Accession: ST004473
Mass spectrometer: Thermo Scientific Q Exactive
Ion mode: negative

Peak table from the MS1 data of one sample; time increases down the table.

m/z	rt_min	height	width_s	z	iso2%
551.975	17.17	2.9e5	3	-	-
767.981	17.17	2.6e5	2	-	-
553.960	17.17	3.3e5	2	-	-
386.741	17.17	3.2e5	2	-	-
712.964	17.17	3.1e5	4	-	-
955.987	17.17	2.9e5	3	-	-
884.955	17.17	2.4e5	10	-	-
800.470	17.18	2.9e5	2	-	-
305.225	17.18	6.8e5	8	-	-
128.005	17.18	3.4e5	2	-	-
615.956	17.18	3.2e5	4	-	-
688.945	17.18	3.0e5	2	-	-
78.959	17.19	1.1e6	2	-	-
122.022	17.19	8.7e5	15	-	-
223.146	17.19	7.7e5	4	-	-
587.475	17.19	7.2e5	6	-	-
140.890	17.19	7.1e5	7	-	-
796.959	17.19	4.4e5	6	-	-
387.314	17.19	3.9e5	4	-	-
628.977	17.19	3.3e5	3	-	-
140.967	17.19	1.2e6	4	-	-
389.006	17.19	4.2e5	4	-	-
751.976	17.19	3.1e5	4	-	-
142.321	17.19	2.7e5	2	-	-
722.462	17.19	2.7e5	5	-	-
411.992	17.20	1.2e6	55	1	-
471.009	17.20	1.0e6	49	-	-
280.979	17.20	8.1e5	16	-	-
347.021	17.20	6.8e5	40	-	-
304.818	17.20	6.6e5	4	-	-
633.980	17.20	4.2e5	3	-	-
386.734	17.20	3.6e5	1	-	-
845.964	17.20	3.2e5	3	-	-
179.976	17.20	2.3e5	3	-	-
78.959	17.21	1.1e6	7	-	-
554.490	17.21	6.4e5	2	-	-
570.987	17.21	2.6e5	3	-	-
639.956	17.22	6.2e5	1	-	-
562.971	17.22	6.1e5	6	-	-
83.025	17.22	5.7e5	2	-	-
674.037	17.22	4.8e5	3	-	-
756.038	17.22	4.7e5	2	-	-
534.981	17.22	4.1e5	2	-	-
387.321	17.22	3.3e5	4	-	-
424.983	17.22	2.3e5	7	-	-
787.988	17.22	4.6e5	3	-	-
210.000	17.22	3.6e5	2	-	-
763.962	17.22	3.5e5	1	-	-
643.980	17.22	2.9e5	2	-	-
689.476	17.22	2.8e5	2	-	-
263.147	17.22	2.8e5	2	-	-
968.468	17.22	2.6e5	2	-	-
331.000	17.22	2.4e5	2	-	-
387.265	17.23	1.2e6	5	-	-
222.918	17.23	6.1e5	1	-	-
554.014	17.23	5.6e5	3	-	-
304.861	17.23	5.1e5	1	-	-
524.968	17.23	3.9e5	3	-	-
636.494	17.23	3.3e5	3	-	-
677.467	17.23	2.9e5	3	-	-
583.481	17.23	2.7e5	3	-	-
595.992	17.23	2.6e5	2	-	-
767.985	17.23	2.5e5	2	-	-
131.083	17.23	9.6e5	7	-	-
740.978	17.23	6.8e5	15	-	-
860.996	17.23	6.1e5	7	-	-
469.347	17.23	5.0e5	5	-	-
685.976	17.23	4.8e5	3	-	-
594.962	17.23	4.1e5	2	-	-
565.969	17.23	3.8e5	4	-	-
770.948	17.23	2.8e5	2	-	-
616.986	17.24	3.9e5	4	-	-
180.932	17.24	3.3e5	16	-	-
751.974	17.24	4.9e5	2	-	-
200.973	17.24	3.5e5	2	-	-
561.976	17.25	5.1e5	3	-	-
833.984	17.25	4.7e5	1	-	-
471.985	17.25	3.9e5	4	-	-
845.466	17.25	3.7e5	2	-	-
365.965	17.25	3.6e5	3	-	-
447.968	17.25	3.4e5	2	-	-
82.003	17.25	8.0e5	5	-	-
688.975	17.25	4.8e5	1	-	-
142.085	17.25	2.3e5	3	-	-
595.492	17.26	5.1e5	5	-	-
729.976	17.26	3.8e5	2	-	-
759.468	17.26	3.3e5	3	-	-
451.988	17.26	5.5e5	1	-	-
513.488	17.26	4.7e5	2	-	-
551.976	17.26	3.9e5	2	-	-
735.506	17.26	3.4e5	2	-	-
922.971	17.26	3.1e5	2	-	-
779.963	17.26	2.3e5	9	-	-
763.962	17.26	2.0e5	4	-	-
198.976	17.27	6.5e5	24	-	-
628.477	17.27	6.4e5	8	-	-
605.016	17.27	4.6e5	1	-	-
141.235	17.27	4.6e5	3	-	-
87.009	17.27	4.4e5	3	-	-
240.992	17.27	3.8e5	4	-	-
878.960	17.27	3.2e5	2	-	-
227.087	17.27	2.5e5	3	-	-
223.145	17.27	6.5e5	2	-	-
157.123	17.27	4.3e5	3	-	-
662.010	17.27	2.9e5	2	-	-
528.967	17.28	1.9e6	55	-	-
512.986	17.28	1.1e6	25	-	-
144.025	17.28	5.1e5	2	-	-
592.979	17.28	3.2e5	1	-	-
688.944	17.28	3.1e5	2	-	-
105.038	17.28	7.0e5	4	-	-
493.492	17.28	5.0e5	10	-	-
927.966	17.28	5.0e5	1	-	-
73.029	17.28	4.4e5	4	-	-
804.464	17.28	3.8e5	2	-	-
681.458	17.28	2.9e5	2	2	-
283.961	17.28	2.9e5	3	-	-
222.894	17.29	8.1e5	9	-	-
304.822	17.29	7.5e5	6	-	-
914.985	17.29	7.1e5	3	-	-
592.029	17.29	4.7e5	3	-	-
386.736	17.29	4.3e5	6	-	-
537.016	17.29	4.0e5	2	-	-
676.993	17.29	3.8e5	3	-	-
763.462	17.29	3.7e5	2	-	-
82.003	17.29	5.6e5	5	-	-
802.953	17.29	3.9e5	2	-	-
524.967	17.29	2.5e5	1	-	-
677.465	17.30	3.8e5	3	-	-
715.540	17.30	3.0e5	2	-	-
291.008	17.31	1.2e6	52	-	-
204.971	17.31	4.2e5	3	-	-
534.994	17.31	3.4e5	3	-	-
488.983	17.31	2.8e5	1	-	-
696.989	17.31	1.4e6	37	-	-
386.784	17.31	1.4e6	15	-	-
429.024	17.31	5.4e5	6	-	-
606.970	17.31	3.7e5	3	-	-
841.472	17.31	3.6e5	2	-	-
494.996	17.31	3.6e5	2	-	-
550.622	17.31	3.4e5	6	-	-
236.065	17.31	3.0e5	2	-	-
529.969	17.31	2.9e5	3	-	-
884.957	17.31	2.8e5	7	-	-
142.085	17.31	2.7e5	10	-	-
546.475	17.32	5.0e5	1	-	-
633.980	17.32	4.0e5	5	-	-
494.970	17.32	3.5e5	2	-	-
141.956	17.32	2.9e5	2	-	-
770.947	17.32	2.7e5	4	-	-
106.041	17.32	7.0e5	2	-	-
792.482	17.32	6.2e5	3	2	-
468.706	17.32	6.1e5	16	-	-
576.999	17.32	5.3e5	8	-	-
674.539	17.32	2.5e5	2	-	-
428.023	17.33	1.8e6	53	-	-
967.966	17.33	4.5e5	2	-	-
142.321	17.33	3.6e5	2	-	-
139.730	17.33	3.5e5	2	-	-
226.028	17.33	3.1e5	4	-	-
127.997	17.33	1.6e6	48	-	-
390.034	17.34	5.5e5	8	-	-
751.978	17.34	4.8e5	3	-	-
668.977	17.34	1.9e6	38	-	-
926.967	17.34	1.2e6	38	-	-
674.977	17.34	3.9e5	5	-	-
823.011	17.34	3.4e5	2	-	-
956.488	17.34	3.4e5	2	-	-
529.986	17.34	3.1e5	3	-	-
643.979	17.34	3.0e5	3	-	-
736.009	17.34	2.5e5	3	-	-
779.962	17.34	2.3e5	7	-	-
833.484	17.35	5.9e5	9	-	-
829.491	17.35	4.8e5	2	-	-
764.027	17.35	3.3e5	1	-	-
879.547	17.35	2.9e5	5	-	-
923.473	17.35	2.7e5	4	-	-
627.976	17.35	1.8e6	30	-	-
756.542	17.35	4.8e5	5	-	-
721.959	17.35	4.4e5	4	-	-
759.468	17.35	3.3e5	2	-	-
156.998	17.35	3.1e5	3	-	-
846.028	17.35	2.8e5	4	-	-
927.465	17.35	2.8e5	4	-	-
488.984	17.35	2.7e5	3	-	-
223.147	17.36	9.0e5	8	-	-
644.975	17.36	6.7e5	5	-	-
141.967	17.36	6.6e5	1	-	-
797.542	17.36	5.4e5	2	-	-
840.971	17.36	5.3e5	6	-	-
612.002	17.36	5.2e5	3	-	-
810.024	17.36	4.4e5	3	-	-
551.975	17.36	3.8e5	1	-	-
239.997	17.36	3.7e5	3	-	-
142.326	17.36	3.3e5	4	-	-
665.984	17.36	3.3e5	7	-	-
139.726	17.36	3.2e5	7	-	-
509.987	17.36	3.0e5	4	-	-
851.027	17.36	2.8e5	2	-	-
739.501	17.36	1.3e6	34	-	-
832.984	17.36	1.1e6	25	1	-
751.482	17.36	8.6e5	2	-	-
710.481	17.36	8.5e5	12	-	-
635.992	17.36	8.1e5	14	1	-
646.018	17.36	5.3e5	5	-	-
635.963	17.36	5.0e5	3	-	-
592.976	17.36	4.4e5	2	-	-
167.065	17.36	3.6e5	3	-	-
459.095	17.36	2.9e5	4	-	-
861.963	17.36	2.6e5	3	-	-
697.960	17.36	2.1e5	2	-	-
794.966	17.37	3.3e5	5	-	-
608.991	17.37	2.9e5	2	-	-
616.998	17.37	6.2e5	2	-	-
595.491	17.37	4.1e5	5	-	-
726.980	17.37	4.0e5	6	-	-
480.968	17.37	2.9e5	4	-	-
860.937	17.37	2.6e5	2	-	-
610.970	17.38	1.3e6	50	-	-
844.964	17.38	1.3e6	42	-	-
534.493	17.38	1.0e6	39	-	-
82.003	17.38	6.5e5	4	-	-
728.023	17.38	5.0e5	2	-	-
688.974	17.38	4.0e5	2	-	-
838.956	17.38	3.7e5	3	-	-
529.970	17.38	2.8e5	2	-	-
635.015	17.38	1.8e6	50	-	-
387.271	17.38	1.5e6	6	1	-
778.992	17.38	9.8e5	38	-	-
78.959	17.38	9.7e5	6	-	-
469.355	17.38	6.6e5	5	-	-
455.014	17.38	6.1e5	7	-	-
891.526	17.38	4.8e5	3	-	-
687.021	17.38	4.6e5	3	-	-
904.984	17.38	3.8e5	2	-	-
551.445	17.38	3.2e5	4	-	-
710.976	17.38	3.2e5	2	-	-
263.149	17.38	3.1e5	2	-	-
899.512	17.38	2.9e5	3	-	-
795.977	17.38	2.9e5	2	-	-
669.979	17.38	2.9e5	7	-	-
744.013	17.38	2.4e5	5	-	-
594.990	17.39	1.2e6	22	-	-
873.985	17.39	9.8e5	13	-	-
741.006	17.39	5.7e5	5	-	-
870.492	17.39	4.8e5	2	-	-
522.011	17.39	3.7e5	2	-	-
673.974	17.39	3.3e5	5	-	-
424.983	17.39	2.9e5	4	-	-
841.472	17.39	2.5e5	2	-	-
106.041	17.39	6.9e5	3	-	-
659.002	17.39	6.1e5	17	-	-
874.486	17.39	4.8e5	3	-	-
180.038	17.39	3.5e5	3	-	-
624.984	17.39	3.3e5	4	-	-
932.026	17.40	8.3e5	2	-	-
845.965	17.40	3.9e5	4	-	-
838.544	17.40	3.6e5	2	-	-
940.011	17.40	3.6e5	2	-	-
987.009	17.40	3.4e5	2	-	-
451.989	17.40	3.5e5	5	-	-
686.479	17.40	2.8e5	4	-	-
493.995	17.41	1.2e6	52	-	-
541.979	17.41	6.2e5	10	-	-
183.014	17.41	4.2e5	4	-	-
703.013	17.41	3.2e5	12	-	-
756.982	17.41	3.1e5	3	-	-
874.984	17.41	3.1e5	2	-	-
180.042	17.41	2.7e5	4	-	-
750.981	17.41	1.6e6	37	-	-
386.785	17.41	1.6e6	2	1	-
669.479	17.41	7.9e5	19	-	-
468.707	17.41	7.2e5	2	-	-
603.974	17.41	6.5e5	3	-	-
885.965	17.41	6.0e5	5	-	-
767.982	17.41	3.7e5	9	-	-
488.984	17.41	3.7e5	2	-	-
968.468	17.41	3.7e5	3	-	-
550.621	17.41	3.7e5	3	-	-
143.108	17.41	3.4e5	5	-	-
200.973	17.41	2.9e5	5	-	-
262.877	17.41	2.9e5	4	-	-
389.291	17.42	3.6e5	3	-	-
911.493	17.42	3.1e5	2	-	-
652.962	17.42	2.6e5	4	-	-
141.966	17.43	7.8e5	4	-	-
362.982	17.43	7.2e5	28	-	-
156.001	17.43	5.4e5	2	-	-
304.816	17.43	5.1e5	3	-	-
594.962	17.43	5.1e5	3	-	-
444.985	17.43	4.9e5	4	-	-
962.048	17.43	3.8e5	2	-	-
534.995	17.43	3.8e5	3	-	-
344.812	17.43	2.4e5	4	-	-
106.041	17.43	1.0e6	2	-	-
851.026	17.43	4.0e5	3	-	-
142.326	17.43	3.2e5	2	-	-
963.973	17.44	3.5e5	10	-	-
846.031	17.44	3.1e5	4	-	-
82.003	17.44	7.4e5	6	-	-
759.469	17.44	5.3e5	3	-	-
838.543	17.44	4.4e5	2	-	-
166.984	17.44	3.6e5	13	-	-
142.321	17.44	3.5e5	3	-	-
263.149	17.44	2.8e5	3	-	-
142.325	17.44	2.5e5	5	-	-
387.268	17.45	1.5e6	3	-	-
659.002	17.45	4.8e5	2	-	-
829.491	17.45	4.7e5	3	-	-
551.445	17.45	3.4e5	4	-	-
881.050	17.45	3.0e5	3	-	-
331.000	17.45	2.5e5	3	-	-
673.997	17.45	2.5e5	6	-	-
345.220	17.45	2.4e5	4	-	-
389.006	17.45	4.2e5	5	-	-
605.017	17.45	3.4e5	6	-	-
167.066	17.45	3.3e5	2	-	-
774.975	17.45	3.2e5	2	-	-
710.481	17.46	7.3e5	6	-	-
305.230	17.46	6.9e5	8	-	-
662.010	17.46	4.6e5	2	-	-
955.988	17.46	4.6e5	5	-	-
554.490	17.46	4.5e5	3	-	-
751.977	17.46	3.4e5	2	-	-
808.983	17.46	3.2e5	6	-	-
791.982	17.46	1.4e6	20	-	-
305.225	17.46	7.9e5	18	-	-
852.952	17.46	4.7e5	1	-	-
874.486	17.46	4.5e5	3	-	-
120.035	17.46	4.4e5	2	-	-
653.505	17.46	3.8e5	4	-	-
823.010	17.46	3.7e5	1	-	-
633.539	17.46	3.1e5	2	-	-
639.956	17.46	2.7e5	2	-	-
304.819	17.47	8.1e5	11	-	-
747.488	17.47	6.1e5	5	-	-
717.017	17.47	4.7e5	4	-	-
97.027	17.47	3.8e5	2	-	-
973.529	17.47	3.5e5	2	-	-
513.489	17.47	3.4e5	6	-	-
792.483	17.47	6.7e5	7	-	-
781.003	17.47	6.0e5	3	-	-
803.963	17.47	5.7e5	4	-	-
647.973	17.47	3.8e5	4	-	-
863.006	17.47	3.4e5	2	-	-
592.978	17.47	3.2e5	2	-	-
447.967	17.47	2.9e5	8	-	-
141.234	17.48	5.5e5	12	-	-
171.028	17.48	3.5e5	3	-	-
386.783	17.48	1.5e6	4	1	-
468.703	17.48	7.2e5	3	-	-
554.991	17.48	3.8e5	3	-	-
550.620	17.48	3.4e5	3	-	-
688.945	17.48	3.2e5	3	-	-
796.961	17.49	6.8e5	1	-	-
881.973	17.49	6.0e5	2	-	-
769.023	17.49	6.0e5	4	-	-
735.507	17.49	5.7e5	4	-	-
344.811	17.49	3.0e5	3	-	-
304.824	17.49	7.1e5	8	-	-
554.015	17.49	5.3e5	7	-	-
636.493	17.49	3.0e5	2	-	-
709.979	17.50	1.6e6	36	-	-
624.983	17.50	4.0e5	2	-	-
904.983	17.50	3.9e5	2	-	-
744.013	17.50	3.4e5	3	-	-
677.467	17.50	3.1e5	2	-	-
887.031	17.50	3.0e5	2	-	-
373.011	17.50	1.0e6	44	-	-
945.009	17.50	2.7e5	6	-	-
469.351	17.51	7.4e5	2	-	-
583.483	17.51	5.6e5	4	-	-
992.995	17.51	3.9e5	3	-	-
595.492	17.51	3.8e5	3	-	-
167.066	17.51	2.9e5	2	-	-
682.026	17.51	2.8e5	4	-	-
387.267	17.51	1.4e6	2	-	-
829.992	17.51	4.1e5	4	-	-
142.323	17.51	3.3e5	3	-	-
911.994	17.51	2.9e5	8	-	-
282.976	17.52	3.6e5	3	-	-
604.475	17.52	3.5e5	4	-	-
551.444	17.52	3.5e5	2	-	-
833.981	17.52	3.2e5	2	-	-
305.857	17.52	2.0e5	4	-	-
101.024	17.53	4.3e5	3	-	-
380.935	17.53	4.0e5	3	-	-
575.998	17.53	1.8e6	48	-	-
687.021	17.53	7.1e5	4	-	-
823.011	17.53	3.4e5	2	-	-
905.012	17.53	3.3e5	4	-	-
633.537	17.53	3.2e5	2	-	-
364.978	17.53	2.8e5	5	-	-
468.709	17.54	6.8e5	2	-	-
922.973	17.54	4.8e5	3	-	-
621.008	17.54	4.0e5	5	-	-
509.988	17.54	3.4e5	2	-	-
546.475	17.54	2.9e5	3	-	-
606.942	17.54	2.9e5	3	-	-
676.993	17.54	2.8e5	2	-	-
